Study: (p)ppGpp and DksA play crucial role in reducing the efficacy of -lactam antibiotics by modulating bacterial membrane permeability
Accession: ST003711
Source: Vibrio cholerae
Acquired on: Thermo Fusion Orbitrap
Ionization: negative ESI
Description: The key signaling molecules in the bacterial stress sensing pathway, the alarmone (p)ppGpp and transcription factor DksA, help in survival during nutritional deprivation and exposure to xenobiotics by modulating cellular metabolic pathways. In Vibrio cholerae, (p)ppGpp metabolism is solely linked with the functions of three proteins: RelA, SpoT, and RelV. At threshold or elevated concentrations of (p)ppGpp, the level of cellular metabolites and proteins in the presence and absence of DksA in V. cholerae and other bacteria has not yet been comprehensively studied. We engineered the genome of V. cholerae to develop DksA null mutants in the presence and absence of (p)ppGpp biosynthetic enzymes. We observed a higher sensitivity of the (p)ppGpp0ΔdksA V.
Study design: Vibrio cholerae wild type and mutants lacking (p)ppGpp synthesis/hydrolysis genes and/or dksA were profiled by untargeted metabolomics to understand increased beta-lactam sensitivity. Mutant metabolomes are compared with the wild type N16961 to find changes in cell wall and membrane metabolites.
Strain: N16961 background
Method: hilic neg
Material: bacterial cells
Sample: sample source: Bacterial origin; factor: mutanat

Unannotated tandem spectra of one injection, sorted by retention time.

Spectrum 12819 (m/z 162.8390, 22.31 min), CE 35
ProductMz	RA (%)
50.328	26
59.263	23
61.988	100
64.784	22
66.776	25
77.203	22
85.139	22
100.203	23
162.839	47

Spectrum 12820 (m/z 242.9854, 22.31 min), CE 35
ProductMz	RA (%)
59.014	100
92.928	2
94.925	2

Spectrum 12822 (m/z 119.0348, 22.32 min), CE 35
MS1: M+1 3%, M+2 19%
ProductMz	RA (%)
59.014	100

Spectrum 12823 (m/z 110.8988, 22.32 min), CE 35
ProductMz	RA (%)
62.841	94
67.818	92
68.656	92
100.611	100
102.244	91

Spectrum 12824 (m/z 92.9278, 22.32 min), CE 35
ProductMz	RA (%)
59.013	100
65.014	65
66.009	45
85.984	41

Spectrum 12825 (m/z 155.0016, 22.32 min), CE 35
ProductMz	RA (%)
59.014	100
76.970	2

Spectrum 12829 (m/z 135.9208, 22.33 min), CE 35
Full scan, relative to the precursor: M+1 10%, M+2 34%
ProductMz	RA (%)
52.825	13
54.653	13
60.749	13
61.988	100
64.054	15
70.804	15
85.409	15

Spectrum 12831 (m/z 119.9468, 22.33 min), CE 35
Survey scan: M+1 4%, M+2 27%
ProductMz	RA (%)
59.014	100
60.017	7

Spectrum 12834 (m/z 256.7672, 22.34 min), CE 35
ProductMz	RA (%)
59.013	46
63.059	9
91.080	11
96.864	10
106.017	9
107.908	10
108.901	100
163.871	10
224.806	10

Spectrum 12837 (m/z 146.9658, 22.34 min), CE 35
ProductMz	RA (%)
61.988	100
69.933	12
111.024	12

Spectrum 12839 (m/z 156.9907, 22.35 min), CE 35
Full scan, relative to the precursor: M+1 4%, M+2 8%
ProductMz	RA (%)
59.014	100

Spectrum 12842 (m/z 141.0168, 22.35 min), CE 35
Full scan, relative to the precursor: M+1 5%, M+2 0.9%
ProductMz	RA (%)
59.014	100

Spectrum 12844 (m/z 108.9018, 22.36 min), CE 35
ProductMz	RA (%)
55.996	80
57.313	80
58.615	74
60.784	67
61.431	86
96.578	100
104.197	74

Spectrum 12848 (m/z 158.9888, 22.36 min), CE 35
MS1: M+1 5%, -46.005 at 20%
ProductMz	RA (%)
59.014	100
60.017	2
61.018	7

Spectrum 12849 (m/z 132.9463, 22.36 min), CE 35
ProductMz	RA (%)
59.013	100
68.033	24
71.096	25
77.072	23
97.132	25
106.122	29
118.002	25
120.902	22

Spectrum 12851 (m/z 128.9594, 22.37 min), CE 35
ProductMz	RA (%)
52.191	90
55.395	85
58.173	77
62.028	78
62.630	76
75.871	80
79.697	88
103.242	100
108.366	91

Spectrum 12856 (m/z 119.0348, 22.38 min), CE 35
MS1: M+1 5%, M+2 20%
ProductMz	RA (%)
59.014	100

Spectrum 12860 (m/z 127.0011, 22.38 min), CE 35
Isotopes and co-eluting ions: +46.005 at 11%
ProductMz	RA (%)
51.270	7
51.375	9
59.014	100
61.384	8
68.811	8
81.506	10
105.114	9
111.951	7
114.473	8
124.720	9

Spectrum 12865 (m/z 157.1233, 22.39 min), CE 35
ProductMz	RA (%)
59.014	100

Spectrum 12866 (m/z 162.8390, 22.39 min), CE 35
ProductMz	RA (%)
56.996	20
61.988	100
147.042	26
156.022	29
162.838	52

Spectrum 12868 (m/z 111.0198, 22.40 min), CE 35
ProductMz	RA (%)
55.002	56
60.045	67
108.893	51
111.020	100

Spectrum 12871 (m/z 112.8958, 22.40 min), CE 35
ProductMz	RA (%)
52.307	68
59.531	62
60.824	68
63.047	64
67.853	72
68.995	100
73.496	65
77.746	77
78.850	61
108.856	79

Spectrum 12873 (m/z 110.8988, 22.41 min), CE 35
ProductMz	RA (%)
64.324	78
68.967	100
89.928	91

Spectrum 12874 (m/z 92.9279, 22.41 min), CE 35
ProductMz	RA (%)
59.013	84
64.006	66
65.014	100
84.894	63

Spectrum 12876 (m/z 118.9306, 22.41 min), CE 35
ProductMz	RA (%)
59.014	100

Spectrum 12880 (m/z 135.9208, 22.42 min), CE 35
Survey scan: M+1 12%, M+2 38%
ProductMz	RA (%)
50.437	15
60.510	19
61.988	100
80.271	15
93.854	17
93.915	15
103.796	15
107.162	15
111.753	16

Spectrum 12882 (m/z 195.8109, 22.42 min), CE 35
ProductMz	RA (%)
83.121	8
100.532	8
141.607	8
153.568	9
160.842	100
173.543	12
188.165	9
195.810	17

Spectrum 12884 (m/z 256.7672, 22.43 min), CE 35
ProductMz	RA (%)
59.013	48
78.006	11
89.020	14
102.035	11
108.902	100
181.993	11
187.099	11
210.853	10
244.956	11

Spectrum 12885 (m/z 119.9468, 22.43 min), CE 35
ProductMz	RA (%)
59.014	100
60.017	6

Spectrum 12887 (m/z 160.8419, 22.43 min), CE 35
ProductMz	RA (%)
59.013	100
60.002	48
61.988	44
77.877	45
160.841	100

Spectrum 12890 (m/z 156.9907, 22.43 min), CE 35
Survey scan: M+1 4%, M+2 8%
ProductMz	RA (%)
59.014	100

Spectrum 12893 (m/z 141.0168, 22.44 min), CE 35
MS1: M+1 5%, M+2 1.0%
ProductMz	RA (%)
59.013	100

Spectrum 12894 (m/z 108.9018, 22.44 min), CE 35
ProductMz	RA (%)
50.542	86
53.354	76
53.634	92
55.520	75
55.533	75
65.989	81
74.366	87
81.300	80
85.701	100
87.418	84
102.426	81

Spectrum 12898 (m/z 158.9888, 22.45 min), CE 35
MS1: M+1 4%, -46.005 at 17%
ProductMz	RA (%)
59.013	100
60.017	3
60.993	2
61.018	7

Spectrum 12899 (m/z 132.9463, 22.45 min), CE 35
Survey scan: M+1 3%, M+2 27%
ProductMz	RA (%)
59.013	100
69.999	25
75.967	23
87.876	24

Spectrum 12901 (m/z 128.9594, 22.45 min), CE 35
ProductMz	RA (%)
67.912	100
75.751	92
83.665	93
88.877	98
122.265	96

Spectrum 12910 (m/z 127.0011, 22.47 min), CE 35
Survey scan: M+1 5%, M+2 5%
ProductMz	RA (%)
59.013	100
82.942	10
90.883	10
114.958	10

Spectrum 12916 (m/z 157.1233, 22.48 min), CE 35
ProductMz	RA (%)
59.014	100

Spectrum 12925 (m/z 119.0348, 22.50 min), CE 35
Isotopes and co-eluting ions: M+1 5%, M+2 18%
ProductMz	RA (%)
59.014	100

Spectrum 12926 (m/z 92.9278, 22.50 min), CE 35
ProductMz	RA (%)
51.045	33
59.013	100
62.970	37
65.014	94

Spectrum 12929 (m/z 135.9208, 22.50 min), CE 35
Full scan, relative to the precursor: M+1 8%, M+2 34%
ProductMz	RA (%)
58.007	14
61.988	100
67.321	15
74.389	18
77.669	18
81.869	18
82.402	15
109.360	14
109.773	18
121.187	16
122.376	16
126.710	18

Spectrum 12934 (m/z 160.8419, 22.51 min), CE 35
ProductMz	RA (%)
59.013	100
61.988	57
67.064	43
83.033	51
100.046	38
140.073	44
160.842	92

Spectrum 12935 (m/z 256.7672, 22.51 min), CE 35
ProductMz	RA (%)
59.013	36
108.901	100
230.246	11
235.799	12

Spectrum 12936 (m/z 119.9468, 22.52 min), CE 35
ProductMz	RA (%)
59.014	100
60.017	7

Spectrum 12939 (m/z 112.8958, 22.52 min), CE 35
ProductMz	RA (%)
68.995	100
101.321	63

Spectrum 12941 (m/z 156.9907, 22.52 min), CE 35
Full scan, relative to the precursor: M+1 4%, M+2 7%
ProductMz	RA (%)
59.014	100

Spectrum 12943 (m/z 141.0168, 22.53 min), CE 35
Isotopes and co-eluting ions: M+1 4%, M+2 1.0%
ProductMz	RA (%)
59.014	100

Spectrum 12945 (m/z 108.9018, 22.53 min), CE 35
ProductMz	RA (%)
57.946	81
62.923	85
68.428	97
73.687	100
79.986	82
87.284	88
91.293	94
92.290	93
95.463	98

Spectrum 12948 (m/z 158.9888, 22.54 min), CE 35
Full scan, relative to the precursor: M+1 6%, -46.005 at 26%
ProductMz	RA (%)
59.014	100
60.017	3
61.018	6

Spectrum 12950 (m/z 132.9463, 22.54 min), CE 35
ProductMz	RA (%)
50.249	22
54.864	24
58.151	23
59.013	100
64.500	30
73.363	21
84.543	27
95.827	27
96.120	28
99.419	27
120.186	23
122.509	23

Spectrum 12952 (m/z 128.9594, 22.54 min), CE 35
ProductMz	RA (%)
67.108	96
67.595	93
71.284	96
84.004	100

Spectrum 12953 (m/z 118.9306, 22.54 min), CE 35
ProductMz	RA (%)
59.014	100

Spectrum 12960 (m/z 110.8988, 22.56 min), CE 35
ProductMz	RA (%)
53.324	74
60.254	100
68.407	79
68.493	84
83.910	86
88.518	77

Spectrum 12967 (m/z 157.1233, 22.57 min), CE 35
ProductMz	RA (%)
59.014	100

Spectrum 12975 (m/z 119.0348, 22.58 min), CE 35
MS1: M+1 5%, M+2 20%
ProductMz	RA (%)
59.014	100

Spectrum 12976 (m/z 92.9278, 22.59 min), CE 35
ProductMz	RA (%)
54.354	58
59.013	100
65.014	81
68.658	43
70.773	51
74.590	48
85.256	47
86.343	54

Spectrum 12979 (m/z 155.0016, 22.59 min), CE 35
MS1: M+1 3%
ProductMz	RA (%)
59.013	100

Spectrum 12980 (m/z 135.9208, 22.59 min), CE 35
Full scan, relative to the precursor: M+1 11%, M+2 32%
ProductMz	RA (%)
61.988	100
93.906	17
102.909	17
129.019	15

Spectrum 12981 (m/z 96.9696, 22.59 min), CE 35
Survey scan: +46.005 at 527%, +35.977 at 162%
ProductMz	RA (%)
60.993	100
62.241	17
65.202	18
67.393	16

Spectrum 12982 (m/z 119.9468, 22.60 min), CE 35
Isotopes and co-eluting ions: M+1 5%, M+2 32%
ProductMz	RA (%)
59.014	100
60.017	7

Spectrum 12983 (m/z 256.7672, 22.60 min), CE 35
ProductMz	RA (%)
59.013	62
66.998	12
108.902	100
140.858	13

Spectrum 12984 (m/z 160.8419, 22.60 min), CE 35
ProductMz	RA (%)
59.013	100
75.923	30
149.998	34
160.842	61

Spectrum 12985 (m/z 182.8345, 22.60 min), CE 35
ProductMz	RA (%)
54.321	23
60.615	22
61.941	29
65.739	28
70.437	24
97.001	29
108.901	100
173.542	39
